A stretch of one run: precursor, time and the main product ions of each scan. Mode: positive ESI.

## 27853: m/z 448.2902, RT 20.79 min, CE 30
78.1950 15
88.1119 100
89.4152 16
101.6129 14
102.1275 51
111.9292 14
245.5448 15

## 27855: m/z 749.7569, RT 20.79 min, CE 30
87.9813 7
88.1121 100
241.5526 7
254.7324 6

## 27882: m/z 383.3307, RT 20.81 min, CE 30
53.4311 15
77.0492 16
93.8703 17
94.6142 15
383.3297 100

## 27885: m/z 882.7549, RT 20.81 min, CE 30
95.0856 66
102.1277 79
105.0699 35
109.1011 52
121.1017 73
149.1327 41
161.1328 41
287.2379 100
582.7265 38
600.5022 55
832.9370 31
842.7806 38
882.7579 63

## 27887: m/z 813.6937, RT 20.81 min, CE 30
109.1008 8
121.1011 6
280.0983 6
549.4877 13
571.4664 13
813.6936 100

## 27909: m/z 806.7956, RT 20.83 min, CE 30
88.1120 89
102.1275 100
184.0737 42
185.0456 32
257.2275 31
355.0262 30
521.4576 83
549.4947 48
801.4473 33

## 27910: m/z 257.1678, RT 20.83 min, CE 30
57.9173 13
66.1951 11
143.6822 14
257.1672 100

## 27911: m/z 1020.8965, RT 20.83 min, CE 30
173.0855 100
552.1546 97
707.2051 100

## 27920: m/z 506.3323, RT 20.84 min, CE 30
58.2442 25
59.1891 22
88.1121 100
102.1277 55
173.6880 23
196.6720 26

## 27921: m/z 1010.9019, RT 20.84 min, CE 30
127.5609 94
137.8031 82
155.1299 100
387.3051 90
815.0742 91

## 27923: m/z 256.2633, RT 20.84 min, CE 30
53.0208 9
76.0064 10
78.8692 10
197.1370 10
256.2631 100

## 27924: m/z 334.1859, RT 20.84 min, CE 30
59.6153 79
77.9252 84
79.7492 83
98.0911 78
108.1705 100
226.2159 85

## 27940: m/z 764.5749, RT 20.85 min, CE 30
88.1121 5
102.1275 100
184.9960 3
307.7909 3
362.2892 3
551.8575 3
617.9492 3
749.3552 4

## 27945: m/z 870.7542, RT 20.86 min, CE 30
95.0855 53
97.1012 25
109.1006 34
121.1022 27
149.1316 20
575.4944 21
587.5028 32
870.7594 100

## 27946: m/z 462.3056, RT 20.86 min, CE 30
88.1122 100
102.1277 78
378.3394 26

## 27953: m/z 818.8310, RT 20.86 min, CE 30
88.1111 45
95.0854 79
109.1012 43
121.1012 80
129.1065 39
135.1173 57
184.0736 51
325.2751 44
366.0277 40
533.4582 76
549.4887 64
550.4899 100
576.5148 63

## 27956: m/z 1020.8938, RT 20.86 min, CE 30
120.5983 80
175.7451 76
245.6226 81
382.0217 100
483.7122 77

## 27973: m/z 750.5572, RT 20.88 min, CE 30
88.1119 100
144.2225 5
294.3130 5
295.5969 5

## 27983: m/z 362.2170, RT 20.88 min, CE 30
74.9673 41
82.0318 42
88.1118 100
102.1274 75
122.8985 46

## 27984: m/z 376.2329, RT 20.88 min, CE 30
59.2096 27
87.4943 37
88.1120 100
104.3435 25
118.4144 24

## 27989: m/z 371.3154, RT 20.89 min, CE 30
96.9580 54
102.1271 69
118.0891 76
129.0548 100
144.9241 59

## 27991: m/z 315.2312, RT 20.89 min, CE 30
88.1118 100
88.1182 32
98.8998 26
276.8240 26

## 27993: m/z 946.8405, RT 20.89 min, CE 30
102.1274 100
103.1306 17
141.0031 3
405.8623 3
633.5417 2

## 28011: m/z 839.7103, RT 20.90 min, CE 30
95.0856 61
250.2518 82
315.1451 43
550.4912 100
572.4768 76
576.5103 52
746.6093 44
839.7022 90

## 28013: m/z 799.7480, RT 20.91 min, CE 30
95.0857 60
184.0740 100
186.0735 29
264.9458 30
538.4994 38
539.4962 63

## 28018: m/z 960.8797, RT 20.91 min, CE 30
102.1275 100
103.1309 21
151.1076 5
262.8353 4
364.1365 5
470.7877 4

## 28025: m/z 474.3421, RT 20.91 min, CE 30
88.1120 88
102.1277 100
116.1357 39
167.1216 43

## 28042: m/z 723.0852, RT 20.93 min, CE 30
76.9833 83
102.1278 84
394.9785 100
565.2906 83

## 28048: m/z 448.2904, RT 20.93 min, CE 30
65.4590 26
88.1119 100
102.1280 36
109.4918 25
156.2819 23
346.9715 29

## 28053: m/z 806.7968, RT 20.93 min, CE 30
88.1120 100
184.0728 11
310.8378 7
311.7098 6
399.0333 7
501.8173 5
692.1199 6

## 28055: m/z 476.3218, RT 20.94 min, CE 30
88.1119 73
88.4122 28
88.7947 30
102.1276 100
135.5986 30
179.5150 32
210.3686 31
251.4072 36
373.6772 30

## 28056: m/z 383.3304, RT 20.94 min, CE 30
149.1750 18
174.1339 17
210.1573 22
351.7550 21
380.7209 20
383.3318 100

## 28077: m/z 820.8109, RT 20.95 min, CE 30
95.0858 24
102.1279 59
184.0745 17
214.9236 13
535.4724 100
547.4678 16
549.4902 20
561.4902 22
575.5045 23

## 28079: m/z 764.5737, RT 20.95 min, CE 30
102.1275 100
139.9064 3
247.8830 4
287.1671 3

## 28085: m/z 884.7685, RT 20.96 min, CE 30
95.0853 42
97.1014 30
109.1009 61
128.8286 31
602.5198 58
828.7661 37
884.7750 100

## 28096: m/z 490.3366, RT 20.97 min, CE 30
88.1118 100
102.1275 48
134.8488 31
252.0685 26
460.8537 28

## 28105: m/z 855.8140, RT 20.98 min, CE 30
143.8533 77
841.2855 100

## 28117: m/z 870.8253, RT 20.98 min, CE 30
128.6311 100
150.1779 94
165.4635 92
575.6014 98

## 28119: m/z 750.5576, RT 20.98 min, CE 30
88.1120 100
226.5644 6
510.7314 6
586.0660 6

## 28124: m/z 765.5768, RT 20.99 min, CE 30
102.1276 100
103.1312 11
443.2109 11
638.2123 11
705.1102 9

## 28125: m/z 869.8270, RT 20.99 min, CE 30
233.2279 88
261.2237 100
365.9292 83

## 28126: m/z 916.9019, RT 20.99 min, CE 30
102.1280 100
130.9163 51
175.1884 53
491.5992 60
617.5455 68
892.3126 56

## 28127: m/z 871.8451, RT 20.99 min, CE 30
106.4135 58
123.1166 66
286.3449 66
587.5019 100

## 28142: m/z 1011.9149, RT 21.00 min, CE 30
201.1483 87
259.0711 84
386.0898 91
495.4412 92
496.3568 100

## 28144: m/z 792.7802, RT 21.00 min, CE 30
102.1280 100
178.0061 70
184.0738 96
443.9500 99
607.1709 86

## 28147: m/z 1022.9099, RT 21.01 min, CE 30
165.6772 95
513.5780 100

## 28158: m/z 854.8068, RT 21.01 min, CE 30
162.8625 91
201.8755 95
321.1201 92
321.8882 100
454.1704 96
778.9539 94

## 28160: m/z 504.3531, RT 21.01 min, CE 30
59.0289 25
88.1120 100
102.1274 76
116.1537 26
127.9453 27
214.7722 33
268.9130 27
494.1773 33

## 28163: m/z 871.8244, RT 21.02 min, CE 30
91.9467 76
95.0858 100
109.1012 87
123.0898 63
135.1167 62
138.1633 60
459.7913 63
587.5051 94
589.5204 74

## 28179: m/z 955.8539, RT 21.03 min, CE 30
138.9100 94
256.8677 84
328.6694 83
454.9219 100
744.4472 96

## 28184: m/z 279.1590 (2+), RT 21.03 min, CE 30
149.0230 100
411.7452 11

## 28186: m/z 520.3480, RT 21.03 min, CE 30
58.2961 45
73.9231 46
74.6296 40
88.1120 100
140.6920 43
147.7822 51
157.6783 45
157.7824 39
170.5161 50

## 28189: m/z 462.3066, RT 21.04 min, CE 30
52.4521 35
88.1120 100
172.9887 35
188.4731 36

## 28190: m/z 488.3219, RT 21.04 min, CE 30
71.1042 37
82.9753 38
88.1120 100
102.1279 74
125.9951 41
360.7625 38

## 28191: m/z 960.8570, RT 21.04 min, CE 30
102.1275 100
103.1309 17

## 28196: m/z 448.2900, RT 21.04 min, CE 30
78.0142 33
83.1161 28
88.1120 100
102.1275 56
341.3559 37

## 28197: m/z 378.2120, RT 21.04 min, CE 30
51.6718 95
70.3468 80
84.5667 80
88.1115 100
120.1942 83
147.2657 85
170.7650 92
229.3943 85

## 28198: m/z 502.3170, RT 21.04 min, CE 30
54.9507 12
56.9977 13
88.1119 100
102.1270 26

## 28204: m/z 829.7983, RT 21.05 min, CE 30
95.0854 6
123.9886 6
225.2224 9
369.8874 7
523.4727 32
570.5471 100
571.5500 12

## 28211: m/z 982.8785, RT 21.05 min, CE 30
102.5384 93
106.0390 86
110.6862 95
158.7264 87
400.3393 94
532.7798 100

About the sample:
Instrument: Thermo Orbitrap ID-X Tribrid
This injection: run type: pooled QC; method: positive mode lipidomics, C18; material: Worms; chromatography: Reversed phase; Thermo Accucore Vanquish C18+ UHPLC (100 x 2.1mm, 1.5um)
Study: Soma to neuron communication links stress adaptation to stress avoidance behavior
